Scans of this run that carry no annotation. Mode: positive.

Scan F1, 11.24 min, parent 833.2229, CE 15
idx	m/z	Height
1	110.0721	56
2	120.0822	89
3	129.1028	66
4	136.0766	44
5	319.2359	40
6	355.2616	78
7	373.2685	36
8	411.2187	34
9	429.2335	112
10	429.2545	90
11	632.4097	1000
12	632.9033	110
13	632.9162	105
14	655.4807	39
15	760.0344	37
16	768.6962	44
17	775.5433	53
18	806.2055	41

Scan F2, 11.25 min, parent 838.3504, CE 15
idx	m/z	Height
1	110.0714	102
2	136.0751	42
3	429.2276	77
4	429.2591	61
5	430.2655	47
6	431.2753	1000
7	432.2804	246
8	632.4099	152
9	632.9093	384
10	633.4124	411
11	633.9139	180
12	721.7396	37
13	771.9459	41
14	790.2011	49
15	805.4083	39
16	815.3848	37
17	822.4192	38
18	823.0540	63

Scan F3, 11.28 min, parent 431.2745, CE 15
idx	m/z	Height
1	102.1175	114
2	106.9162	98
3	108.8700	36
4	108.9835	32
5	111.1314	32
6	119.0850	40
7	127.1278	36
8	141.0369	66
9	145.1023	30
10	150.8280	57
11	170.8167	31
12	198.2436	29
13	237.0044	35
14	253.1966	33
15	255.2105	31
16	316.8397	48
17	317.2160	63
18	431.2745	1000

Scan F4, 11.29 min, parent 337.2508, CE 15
idx	m/z	Height
1	105.0707	843
2	121.1041	505
3	143.0829	658
4	145.0998	536
5	153.0713	429
6	155.0833	602
7	157.1029	734
8	169.1000	1000
9	171.1136	722
10	179.0882	458
11	181.1002	477
12	182.1093	496
13	209.1275	985
14	211.1395	483
15	227.1452	632
16	228.2230	706
17	322.2221	992
18	337.2496	524

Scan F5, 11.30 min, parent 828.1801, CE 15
idx	m/z	Height
1	101.0714	384
2	110.0712	464
3	120.0801	769
4	129.0993	392
5	136.0758	1000
6	684.3629	443
7	728.7641	344
8	740.4635	431
9	757.2849	333
10	758.2248	548
11	766.7159	415
12	793.2437	663
13	796.3059	337
14	812.5855	333
15	815.6282	427
16	822.0694	337
17	822.9490	471
18	826.2737	429

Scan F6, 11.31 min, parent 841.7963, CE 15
idx	m/z	Height
1	110.0718	906
2	120.0800	1000
3	129.1031	716
4	136.0764	944
5	561.6645	375
6	714.3481	386
7	722.3926	377
8	737.2338	384
9	761.4871	384
10	777.2886	604
11	778.4036	499
12	798.2266	512
13	805.9567	384
14	812.2775	580
15	817.9359	393
16	827.9100	583
17	829.8751	411
18	836.1032	429

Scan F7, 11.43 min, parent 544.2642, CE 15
idx	m/z	Height
1	526.2570	12
2	544.2653	1000

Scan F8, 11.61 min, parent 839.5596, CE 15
idx	m/z	Height
1	110.0718	590
2	120.0801	643
3	159.0913	461
4	184.0743	668
5	466.2037	528
6	661.7534	456
7	696.2280	596
8	722.1976	482
9	749.7512	466
10	768.0994	502
11	783.8735	565
12	803.4899	710
13	818.4020	570
14	822.4271	492
15	825.6437	1000
16	826.4412	466
17	827.3929	617
18	828.2977	756

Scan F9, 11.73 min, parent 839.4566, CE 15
idx	m/z	Height
1	110.0712	222
2	120.0813	1000
3	129.1027	557
4	172.1164	483
5	173.1284	265
6	184.0716	167
7	201.1241	176
8	217.1333	278
9	217.1392	243
10	233.1637	362
11	261.1573	188
12	301.1262	167
13	464.1872	339
14	560.2684	205
15	724.8633	170
16	759.0892	173
17	795.9056	332
18	825.7979	183

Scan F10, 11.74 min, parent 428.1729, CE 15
idx	m/z	Height
1	127.0505	411
2	128.0516	33
3	130.0236	21
4	139.0498	147
5	155.0851	25
6	165.0488	102
7	167.0831	29
8	182.0544	34
9	183.1180	22
10	210.0867	1000
11	211.0915	110
12	211.1467	25
13	222.0874	129
14	251.1755	27
15	264.1343	207
16	265.1346	32

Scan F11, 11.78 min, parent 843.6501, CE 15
idx	m/z	Height
1	104.0557	389
2	110.0712	436
3	120.0815	701
4	184.0719	715
5	217.1330	388
6	217.1390	521
7	233.1641	389
8	382.1929	393
9	404.2098	406
10	677.5020	393
11	729.0839	443
12	737.3760	477
13	772.8981	627
14	796.8256	399
15	800.5903	413
16	828.0757	799
17	840.2650	1000
18	840.3967	423

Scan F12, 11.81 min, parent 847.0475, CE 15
idx	m/z	Height
1	110.0715	174
2	172.1161	205
3	183.1130	153
4	184.0752	241
5	217.1338	174
6	217.1401	275
7	301.1277	282
8	597.4762	357
9	641.5015	160
10	716.1601	230
11	769.8085	160
12	780.5444	1000
13	781.5491	354
14	787.6228	156
15	821.2321	214
16	825.0473	190
17	840.4215	176
18	844.0468	169

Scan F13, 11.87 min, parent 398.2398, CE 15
idx	m/z	Height
1	179.0340	8
2	398.2396	1000

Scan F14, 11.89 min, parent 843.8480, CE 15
idx	m/z	Height
1	173.1286	366
2	184.0726	1000
3	217.1424	470
4	492.2750	372
5	661.4727	601
6	694.8379	628
7	699.8537	394
8	747.9989	618
9	772.4186	497
10	776.8108	508
11	785.3953	432
12	787.4707	426
13	795.0211	426
14	796.7830	754
15	836.9748	388
16	840.4380	475
17	840.8453	557
18	843.8443	618

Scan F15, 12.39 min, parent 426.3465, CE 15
idx	m/z	Height
1	104.0521	194
2	105.0701	358
3	119.0849	227
4	131.0847	200
5	144.1012	209
6	159.1194	209
7	169.0997	164
8	177.0498	158
9	184.0753	367
10	214.1723	158
11	231.1414	155
12	263.0658	170
13	264.0686	1000
14	265.0727	211
15	265.0815	164
16	269.1899	149
17	330.9766	200
18	426.3501	174

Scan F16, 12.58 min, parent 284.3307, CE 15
idx	m/z	Height
1	284.3306	1000

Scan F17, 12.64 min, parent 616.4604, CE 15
idx	m/z	Height
1	117.0913	114
2	131.0713	54
3	133.0860	783
4	134.0897	58
5	141.1652	36
6	177.1124	310
7	221.1387	88
8	229.2141	43
9	265.1649	38
10	273.2402	57
11	415.2481	38
12	459.2778	185
13	460.2820	50
14	555.4149	42
15	599.4333	1000
16	600.4363	370
17	601.4398	72
18	616.4594	973

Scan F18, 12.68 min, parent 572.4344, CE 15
idx	m/z	Height
1	104.1075	219
2	105.1103	57
3	125.0004	181
4	133.0865	111
5	166.0625	43
6	177.1133	51
7	184.0735	1000
8	185.0770	217
9	186.0786	70
10	415.2557	22
11	553.3460	74
12	555.4080	137
13	556.4121	39
14	572.4343	91

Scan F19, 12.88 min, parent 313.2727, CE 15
idx	m/z	Height
1	109.1024	73
2	121.1033	36
3	126.9898	51
4	147.0822	65
5	149.0261	30
6	152.9245	67
7	158.0984	38
8	181.9277	36
9	183.9228	43
10	184.0759	30
11	199.1708	47
12	226.8923	57
13	239.2358	30
14	239.9950	38
15	242.9977	55
16	255.1209	36
17	313.2701	1000

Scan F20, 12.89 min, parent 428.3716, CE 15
idx	m/z	Height
1	106.0729	937
2	116.9277	312
3	122.0612	458
4	123.0804	354
5	144.1017	792
6	162.1110	312
7	177.0756	330
8	184.0711	542
9	233.0894	812
10	264.1357	771
11	288.0948	396
12	303.3337	688
13	311.2862	999
14	311.2977	789
15	312.2988	1000
16	335.1624	521
17	369.2968	333
18	379.3126	542

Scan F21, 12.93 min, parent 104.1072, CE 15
idx	m/z	Height
1	104.1036	750
2	104.1254	1000

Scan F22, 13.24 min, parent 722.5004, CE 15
idx	m/z	Height
1	146.9803	375
2	184.0732	1000
3	247.2027	143
4	291.2323	232
5	538.3552	143
6	542.4906	117
7	575.5035	238
8	576.5060	223
9	577.4993	135
10	597.4715	417
11	597.4833	589
12	597.4943	419
13	598.4802	877
14	598.4947	500
15	599.4871	289
16	666.4867	250
17	705.4714	203
18	722.5062	385

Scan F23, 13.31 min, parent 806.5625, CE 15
idx	m/z	Height
1	125.0003	94
2	146.9812	100
3	184.0731	1000
4	185.0760	44
5	465.2379	27
6	601.5154	128
7	602.5211	53
8	623.4977	534
9	624.5014	240
10	625.4948	27
11	625.5106	135
12	626.5146	41
13	747.4897	352
14	748.4891	105
15	748.5036	68
16	749.4924	64
17	749.5075	53
18	806.5623	838

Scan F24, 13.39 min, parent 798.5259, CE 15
idx	m/z	Height
1	125.0008	58
2	184.0736	1000
3	185.0784	68
4	576.5010	31
5	614.4614	59
6	614.4802	52
7	737.4490	54
8	737.4693	29
9	738.4534	555
10	739.4426	140
11	739.4599	152
12	740.4454	57
13	740.4636	32
14	782.5652	31
15	796.5093	39
16	796.5393	44
17	798.5149	262
18	798.5339	497

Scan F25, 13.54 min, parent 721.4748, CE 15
idx	m/z	Height
1	184.0705	822
2	184.0765	383
3	201.0300	265
4	245.2240	251
5	246.1513	416
6	258.1548	294
7	443.2672	308
8	465.2335	272
9	528.8357	337
10	575.4984	581
11	597.4841	810
12	598.4795	825
13	598.4929	544
14	671.5217	401
15	684.0167	280
16	689.1105	330
17	708.2187	272
18	721.4752	1000

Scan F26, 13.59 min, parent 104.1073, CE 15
idx	m/z	Height
1	104.1054	1000

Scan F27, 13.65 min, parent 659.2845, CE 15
idx	m/z	Height
1	104.1070	15
2	124.9996	11
3	133.0860	21
4	184.0730	69
5	383.1367	11
6	383.1451	12
7	439.1952	10
8	439.2066	9
9	475.3325	10
10	477.3210	9
11	481.2088	11
12	495.2640	44
13	519.4016	27
14	551.3299	23
15	601.3153	12
16	607.3889	14
17	641.4844	23
18	659.2842	1000

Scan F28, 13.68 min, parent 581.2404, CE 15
idx	m/z	Height
1	109.0990	48
2	109.1029	54
3	131.0853	38
4	155.0105	1000
5	184.0740	110
6	193.0151	58
7	267.2666	62
8	317.0611	88
9	337.0242	98
10	341.2982	404
11	341.3063	999
12	342.3054	241
13	421.2730	50
14	429.3087	39
15	464.2417	37
16	525.1673	57
17	525.1796	98
18	581.2363	152

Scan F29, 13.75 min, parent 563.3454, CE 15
idx	m/z	Height
1	104.1075	140
2	415.1886	71
3	430.2119	182
4	431.2212	475
5	432.2245	164
6	444.2286	85
7	445.2361	572
8	446.2402	208
9	459.2504	129
10	460.2545	67
11	489.2258	414
12	490.2318	261
13	491.2374	102
14	503.2438	371
15	504.2497	1000
16	505.2522	382
17	545.2513	71
18	563.3492	147

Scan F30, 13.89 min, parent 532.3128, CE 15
idx	m/z	Height
1	104.1076	81
2	179.0012	1000
3	180.0012	98
4	192.9808	144
5	194.9955	214
6	210.9895	70
7	253.0170	859
8	254.0163	152
9	255.0320	820
10	256.0316	62
11	256.0374	56
12	271.0269	90
13	273.0434	28
14	297.0787	129
15	473.2626	40
16	473.2889	85
17	473.2988	295
18	474.3035	191

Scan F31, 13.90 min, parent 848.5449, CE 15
idx	m/z	Height
1	146.9817	133
2	184.0729	410
3	385.2725	179
4	597.4836	336
5	598.4846	129
6	667.4658	1000
7	668.4698	355
8	721.4744	235
9	722.4774	107
10	780.5469	849
11	781.5493	529
12	789.4756	420
13	790.4752	176
14	790.4893	131
15	791.4585	640
16	792.4515	114
17	792.4725	105
18	848.5499	824

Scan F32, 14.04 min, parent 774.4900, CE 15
idx	m/z	Height
1	125.0002	84
2	137.0598	30
3	184.0739	1000
4	185.0767	40
5	277.1795	42
6	591.4236	22
7	591.4444	33
8	615.4572	57
9	633.4700	21
10	649.5062	23
11	649.5218	23
12	756.4775	21
13	774.4965	66

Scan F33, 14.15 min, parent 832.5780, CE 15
idx	m/z	Height
1	125.0010	35
2	146.9824	78
3	184.0734	378
4	185.0781	22
5	341.3004	28
6	489.2335	32
7	627.5325	64
8	628.5330	40
9	649.5135	744
10	650.5168	333
11	651.5197	84
12	651.5328	27
13	773.5016	269
14	773.5163	121
15	774.5098	204
16	775.5116	33
17	775.5301	22
18	832.5769	1000

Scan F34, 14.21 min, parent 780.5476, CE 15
idx	m/z	Height
1	125.0004	62
2	146.9822	120
3	184.0733	789
4	185.0763	39
5	465.2346	35
6	575.5002	193
7	576.5038	70
8	597.4823	585
9	598.4858	232
10	599.4902	45
11	721.4738	416
12	722.4771	174
13	723.4822	46
14	780.5469	1000

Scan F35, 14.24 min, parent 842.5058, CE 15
idx	m/z	Height
1	184.0738	280
2	185.0766	19
3	659.4315	70
4	659.4502	82
5	660.4422	28
6	660.4652	23
7	661.4763	177
8	662.4719	35
9	662.4842	30
10	783.4313	673
11	784.4337	300
12	784.4531	86
13	785.4298	111
14	785.4457	87
15	785.4676	89
16	786.4443	51
17	786.4696	40
18	842.5052	1000

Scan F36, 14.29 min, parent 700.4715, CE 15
idx	m/z	Height
1	124.9994	69
2	146.9835	44
3	184.0733	649
4	495.4095	41
5	517.3832	1000
6	518.3849	219
7	518.3976	134
8	519.3920	127
9	641.3639	124
10	641.3802	392
11	642.3774	229
12	643.3408	27
13	643.3777	39
14	643.3928	51
15	659.2795	178
16	659.2950	87
17	660.2835	49
18	700.4791	47

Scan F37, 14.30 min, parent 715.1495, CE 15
idx	m/z	Height
1	184.0737	1000
2	283.2618	160
3	313.2784	47
4	357.0642	42
5	531.3885	49
6	533.3719	42
7	571.4639	48
8	575.4943	74
9	577.5158	85
10	577.5309	76
11	591.4464	53
12	593.4495	213
13	594.4606	69
14	655.3670	41
15	657.3412	131
16	657.3591	101
17	658.3362	58
18	658.3633	52

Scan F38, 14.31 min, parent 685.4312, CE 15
idx	m/z	Height
1	133.0883	16
2	147.0648	29
3	184.0689	20
4	184.0743	35
5	207.0334	15
6	281.0501	26
7	341.0183	52
8	343.0112	20
9	355.0647	23
10	429.0843	15
11	482.4240	14
12	503.3592	26
13	503.3758	30
14	503.4065	18
15	504.3701	17
16	509.1973	14
17	627.3553	19
18	685.4331	1000

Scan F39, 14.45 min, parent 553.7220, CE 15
idx	m/z	Height
1	104.1072	66
2	124.0813	149
3	125.0014	344
4	133.0862	540
5	177.1093	121
6	184.0691	360
7	184.0740	1000
8	185.0768	302
9	192.7799	102
10	227.1779	65
11	293.2311	77
12	364.2411	70
13	367.2549	73
14	377.2101	100
15	387.1169	60
16	443.1735	133
17	482.7891	66
18	499.2408	117

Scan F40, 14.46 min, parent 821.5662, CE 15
idx	m/z	Height
1	124.9996	98
2	162.9543	50
3	184.0732	1000
4	185.0776	46
5	601.5165	35
6	637.4433	56
7	637.4747	64
8	638.4850	46
9	639.4736	63
10	639.4872	59
11	761.4357	61
12	761.4530	40
13	763.4642	756
14	764.4543	112
15	764.4734	217
16	765.4636	95
17	765.4850	77
18	821.5677	66

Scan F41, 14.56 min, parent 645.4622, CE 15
idx	m/z	Height
1	102.0679	166
2	117.0916	197
3	124.0803	91
4	133.0861	643
5	146.0952	71
6	155.1013	79
7	177.1113	311
8	184.0749	71
9	283.0129	89
10	283.0230	73
11	286.9909	422
12	287.9939	67
13	464.2278	145
14	465.2325	1000
15	466.2360	161
16	636.9544	112
17	637.4445	67
18	645.4556	134

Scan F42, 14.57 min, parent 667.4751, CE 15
idx	m/z	Height
1	124.0809	342
2	133.0868	590
3	283.0167	247
4	283.2592	371
5	286.9897	508
6	287.9977	204
7	311.2913	191
8	425.2682	145
9	485.1989	172
10	485.2134	210
11	486.2062	1000
12	487.2094	589
13	487.2220	277
14	488.2212	219
15	496.2801	192
16	505.2288	158
17	525.4495	209
18	554.3406	173

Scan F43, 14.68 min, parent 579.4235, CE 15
idx	m/z	Height
1	109.1031	57
2	123.1172	37
3	131.0840	76
4	145.1016	69
5	155.0105	583
6	176.9891	39
7	176.9941	53
8	184.0723	127
9	195.0034	401
10	269.0450	39
11	341.3054	1000
12	425.2641	242
13	487.2229	135
14	488.2271	39
15	505.2299	51
16	561.2486	39
17	561.2634	50
18	565.3058	40

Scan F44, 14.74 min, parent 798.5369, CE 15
idx	m/z	Height
1	125.0005	86
2	146.9803	31
3	162.9564	31
4	184.0731	1000
5	185.0744	101
6	577.5128	46
7	615.4954	55
8	617.4482	179
9	618.4531	52
10	619.4647	109
11	657.5027	63
12	738.4547	121
13	739.4626	516
14	740.4652	240
15	741.4465	137
16	741.4760	37
17	743.4591	56
18	798.5356	890

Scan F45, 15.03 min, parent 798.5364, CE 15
idx	m/z	Height
1	125.0000	40
2	146.9817	44
3	184.0734	644
4	185.0777	43
5	577.5158	60
6	597.4839	36
7	615.4752	40
8	617.4517	134
9	619.4664	254
10	673.5128	61
11	738.4526	56
12	739.4618	583
13	740.4672	251
14	741.4377	50
15	741.4707	53
16	742.4610	37
17	743.4576	123
18	798.5369	1000

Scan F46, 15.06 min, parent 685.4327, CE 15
idx	m/z	Height
1	685.4324	1000

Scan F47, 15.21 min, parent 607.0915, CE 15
idx	m/z	Height
1	102.0683	86
2	117.0916	34
3	124.0810	53
4	133.0860	295
5	177.1131	135
6	251.0459	73
7	327.0773	731
8	328.0820	129
9	383.1391	468
10	384.1449	91
11	439.2017	646
12	440.2052	188
13	495.2632	1000
14	496.2671	344
15	497.2657	52
16	497.2772	35
17	551.3256	302
18	552.3281	145

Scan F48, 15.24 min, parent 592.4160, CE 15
idx	m/z	Height
1	102.0687	288
2	113.0609	55
3	117.0909	92
4	124.0816	171
5	131.0710	72
6	133.0859	1000
7	134.0879	81
8	155.1022	43
9	177.1136	394
10	221.1396	109
11	283.0187	46
12	313.2711	69
13	333.1875	49
14	377.2143	69
15	421.2402	140
16	437.2390	45
17	481.2594	40
18	515.3654	48

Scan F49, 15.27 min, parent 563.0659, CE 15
idx	m/z	Height
1	102.0684	231
2	117.0913	135
3	124.0805	228
4	131.0699	83
5	133.0862	1000
6	134.0907	90
7	155.0090	107
8	155.0978	77
9	177.1121	500
10	178.1150	75
11	193.0165	60
12	221.1388	75
13	341.3035	541
14	342.3085	83
15	377.2092	72
16	377.2159	93
17	378.2197	93
18	421.2391	126

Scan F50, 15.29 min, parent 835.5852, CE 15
idx	m/z	Height
1	125.0003	73
2	184.0734	1000
3	185.0772	70
4	653.4741	27
5	655.4849	28
6	835.5737	48
7	835.5971	172

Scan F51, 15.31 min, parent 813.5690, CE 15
idx	m/z	Height
1	124.9996	65
2	133.0862	79
3	184.0733	1000
4	185.0768	56
5	629.4717	233
6	630.4792	123
7	631.4691	236
8	631.4943	69
9	632.4749	111
10	753.4592	81
11	753.4744	56
12	754.4703	69
13	755.4511	62
14	755.4722	66
15	756.4573	47
16	805.0542	68
17	805.5599	59
18	813.5660	357

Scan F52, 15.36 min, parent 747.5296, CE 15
idx	m/z	Height
1	102.0684	176
2	117.0919	118
3	124.0819	114
4	125.0015	55
5	133.0858	733
6	155.1015	49
7	161.1173	54
8	177.1123	389
9	184.0735	725
10	221.1366	92
11	739.0008	63
12	739.0189	264
13	739.0364	56
14	739.5125	78
15	739.5291	77
16	740.0164	68
17	740.0302	89
18	747.5308	1000

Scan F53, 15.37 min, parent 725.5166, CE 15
idx	m/z	Height
1	102.0676	190
2	117.0915	189
3	124.0803	189
4	133.0862	1000
5	134.0888	62
6	155.0998	94
7	177.1123	542
8	184.0737	112
9	221.1383	113
10	590.8585	57
11	685.4232	224
12	685.4382	166
13	686.4346	80
14	717.0029	413
15	717.5008	236
16	718.0116	86
17	725.5130	741
18	725.5271	250

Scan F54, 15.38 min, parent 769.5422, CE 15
idx	m/z	Height
1	124.9997	81
2	133.0866	21
3	146.9821	25
4	184.0732	1000
5	185.0784	42
6	585.4855	26
7	645.4830	156
8	645.4974	44
9	646.4752	36
10	646.4927	35
11	769.5345	31
12	769.5526	88

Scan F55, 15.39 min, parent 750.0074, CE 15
idx	m/z	Height
1	124.9994	121
2	146.9823	259
3	184.0739	1000
4	286.9864	109
5	302.9677	127
6	501.1779	107
7	547.4719	130
8	569.4413	174
9	569.4622	129
10	570.4507	100
11	627.4539	99
12	629.4692	178
13	634.7624	76
14	665.2596	73
15	681.2391	234
16	683.2399	82
17	693.4286	107
18	693.4454	81

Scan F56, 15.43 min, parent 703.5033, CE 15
idx	m/z	Height
1	102.0690	71
2	117.0887	40
3	124.0822	59
4	125.0006	52
5	133.0864	241
6	177.1112	137
7	184.0739	1000
8	185.0773	60
9	286.9904	60
10	421.2403	28
11	465.2325	109
12	560.3504	29
13	645.2968	58
14	694.9900	112
15	695.4847	59
16	695.9760	28
17	697.9729	31
18	703.4994	214

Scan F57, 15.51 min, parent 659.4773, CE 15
idx	m/z	Height
1	286.9883	27
2	302.9632	617
3	303.9690	26
4	327.0771	111
5	383.1375	44
6	439.2027	202
7	465.2294	58
8	479.1904	23
9	481.2067	1000
10	482.2101	240
11	483.2065	55
12	495.2635	236
13	542.2508	35
14	551.3258	123
15	607.3784	39
16	607.3935	28
17	641.2592	24
18	642.2465	24

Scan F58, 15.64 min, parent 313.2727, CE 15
idx	m/z	Height
1	109.1007	292
2	114.8991	312
3	127.8837	170
4	131.0859	166
5	133.8987	233
6	155.0121	233
7	156.9202	260
8	157.9086	166
9	158.8919	184
10	159.0797	154
11	160.8844	300
12	167.0834	173
13	184.9860	162
14	185.9415	193
15	185.9462	221
16	230.1391	237
17	254.1374	209
18	313.2755	1000

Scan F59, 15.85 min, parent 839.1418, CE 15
idx	m/z	Height
1	110.0718	988
2	120.0808	521
3	129.1024	1000
4	133.9074	516
5	143.1050	471
6	149.9410	746
7	174.0982	477
8	184.0751	482
9	186.0584	649
10	198.9174	548
11	775.9675	758
12	780.3210	459
13	791.2954	440
14	813.4327	828
15	813.7444	521
16	821.2509	440
17	823.4019	504
18	827.5750	839

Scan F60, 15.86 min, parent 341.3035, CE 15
idx	m/z	Height
1	122.0611	117
2	134.0959	59
3	135.1144	59
4	136.9306	240
5	139.9201	81
6	149.1313	54
7	152.0627	54
8	190.8364	103
9	195.8231	56
10	201.0877	59
11	213.8207	54
12	249.8652	78
13	256.8414	49
14	284.9276	64
15	286.2837	73
16	316.9874	51
17	316.9991	61
18	341.3062	1000

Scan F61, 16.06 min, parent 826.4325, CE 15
idx	m/z	Height
1	120.0809	1000
2	129.1025	932
3	136.0771	734
4	586.2586	499
5	724.2910	683
6	737.5288	505
7	769.4448	459
8	771.1868	570
9	773.3989	547
10	781.3107	432
11	792.2915	586
12	797.0723	787
13	800.4821	528
14	801.9113	526
15	804.0540	593
16	808.1121	457
17	808.6959	819
18	812.8350	718

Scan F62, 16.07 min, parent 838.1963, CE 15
idx	m/z	Height
1	110.0706	698
2	120.0815	276
3	129.1021	1000
4	136.0751	268
5	691.3234	284
6	756.5034	384
7	787.2429	294
8	802.3640	316
9	804.7858	324
10	807.1743	578
11	814.5853	316
12	822.3549	469
13	823.5371	282
14	825.9348	541
15	829.5250	644
16	832.2485	290
17	833.0789	286
18	835.9193	544

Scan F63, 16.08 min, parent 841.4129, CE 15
idx	m/z	Height
1	110.0727	588
2	120.0823	831
3	129.1002	579
4	130.0499	479
5	136.0759	776
6	663.7480	593
7	748.3128	601
8	752.8757	571
9	763.6782	505
10	768.6392	502
11	781.6491	510
12	794.2867	520
13	794.6680	469
14	810.3068	619
15	812.5766	641
16	822.8040	1000
17	827.0903	700
18	833.5255	850

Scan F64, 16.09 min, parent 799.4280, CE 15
idx	m/z	Height
1	110.0715	1000
2	129.1033	577
3	130.0492	589
4	136.0753	458
5	155.1198	380
6	751.0117	461
7	756.1354	376
8	766.9852	406
9	768.0767	421
10	769.7944	697
11	771.1433	398
12	776.9802	373
13	783.8708	358
14	785.8889	398
15	786.1476	365
16	789.1288	690
17	793.3877	513
18	795.4301	801

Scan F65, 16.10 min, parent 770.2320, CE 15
idx	m/z	Height
1	110.0706	1000
2	112.0865	522
3	129.1028	588
4	130.0485	483
5	183.1146	656
6	484.2127	461
7	620.1652	672
8	658.5365	569
9	678.9725	461
10	716.9735	466
11	721.2122	583
12	737.3835	630
13	741.8531	470
14	742.2482	508
15	747.9525	574
16	756.9889	555
17	759.2643	936
18	768.3647	541

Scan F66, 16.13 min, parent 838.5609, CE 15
idx	m/z	Height
1	129.0654	425
2	129.1015	1000
3	679.3543	648
4	689.3916	395
5	705.3636	462
6	710.5390	555
7	746.3689	417
8	766.5800	462
9	793.9651	570
10	799.9168	577
11	808.9932	484
12	814.9671	458
13	815.2861	406
14	817.7447	503
15	819.0450	536
16	825.7211	417
17	832.9816	584
18	836.3527	704

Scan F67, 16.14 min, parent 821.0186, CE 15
idx	m/z	Height
1	110.0724	1000
2	136.0754	589
3	167.0827	467
4	428.1996	378
5	569.7081	373
6	630.2746	373
7	657.8297	461
8	707.7570	550
9	738.6428	495
10	744.0231	923
11	748.6257	417
12	757.1394	628
13	774.2303	495
14	778.5978	417
15	796.0030	411
16	804.0308	417
17	811.6552	378
18	816.4053	834

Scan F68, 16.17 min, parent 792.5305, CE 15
idx	m/z	Height
1	115.0876	633
2	120.0802	583
3	129.1036	797
4	136.0747	958
5	192.0744	600
6	288.1872	542
7	326.1680	542
8	366.6978	583
9	485.5060	550
10	503.2111	614
11	592.2069	542
12	671.6526	567
13	675.8180	692
14	692.3312	535
15	740.6976	808
16	742.0196	725
17	767.1428	1000
18	780.9202	767

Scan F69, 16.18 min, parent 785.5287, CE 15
idx	m/z	Height
1	110.0619	423
2	120.0820	510
3	169.0964	1000
4	212.0996	466
5	306.2245	414
6	308.3467	471
7	439.1006	490
8	474.3936	433
9	479.6940	433
10	661.8671	539
11	676.3445	548
12	684.2984	404
13	689.3220	471
14	702.0358	404
15	706.0110	577
16	714.1218	567
17	765.3578	664
18	780.3112	434

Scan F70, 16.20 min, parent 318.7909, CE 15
idx	m/z	Height
1	128.8717	506
2	141.8539	98
3	144.8653	224
4	144.8712	183
5	162.8315	137
6	171.8623	81
7	172.8617	1000
8	174.8786	108
9	190.8746	144
10	200.8024	175
11	201.8616	97
12	204.8339	95
13	207.8598	139
14	212.8209	77
15	218.8700	124
16	228.8004	138
17	282.1041	94
18	287.3593	83

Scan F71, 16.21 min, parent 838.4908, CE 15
idx	m/z	Height
1	110.0731	1000
2	181.0975	532
3	410.4715	448
4	658.4081	405
5	707.0129	786
6	716.2187	701
7	732.9490	949
8	733.8456	514
9	741.7587	514
10	761.7657	393
11	764.0820	623
12	766.4979	611
13	771.8256	798
14	807.3434	411
15	826.6696	647
16	828.6552	538
17	831.3954	623
18	832.2756	393

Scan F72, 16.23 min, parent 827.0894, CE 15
idx	m/z	Height
1	110.0723	559
2	129.1044	662
3	191.0921	414
4	193.7928	648
5	361.2305	372
6	537.2191	717
7	577.7674	379
8	602.7222	503
9	609.7827	441
10	699.3828	407
11	721.0052	386
12	740.7487	614
13	759.3660	448
14	791.3087	600
15	795.3765	427
16	800.1550	469
17	823.9494	1000
18	825.4071	407

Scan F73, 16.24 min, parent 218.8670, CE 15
idx	m/z	Height
1	118.9090	246
2	120.9506	426
3	132.9044	370
4	132.9086	298
5	135.8670	361
6	136.9304	1000
7	138.9644	262
8	141.0042	246
9	144.8650	312
10	145.9095	344
11	152.8696	459
12	159.0785	459
13	162.9578	262
14	176.0572	262
15	182.0038	344
16	197.8376	443

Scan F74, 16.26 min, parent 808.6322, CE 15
idx	m/z	Height
1	110.0708	364
2	118.1414	332
3	129.1036	560
4	141.1049	337
5	196.0585	310
6	265.8462	359
7	497.0826	386
8	518.9712	359
9	649.8339	321
10	662.6590	310
11	706.3566	397
12	748.1155	1000
13	767.0184	326
14	781.3853	571
15	781.4228	788
16	784.1307	353
17	804.1158	935
18	804.2646	543

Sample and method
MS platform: Waters SYNAPT G2-S
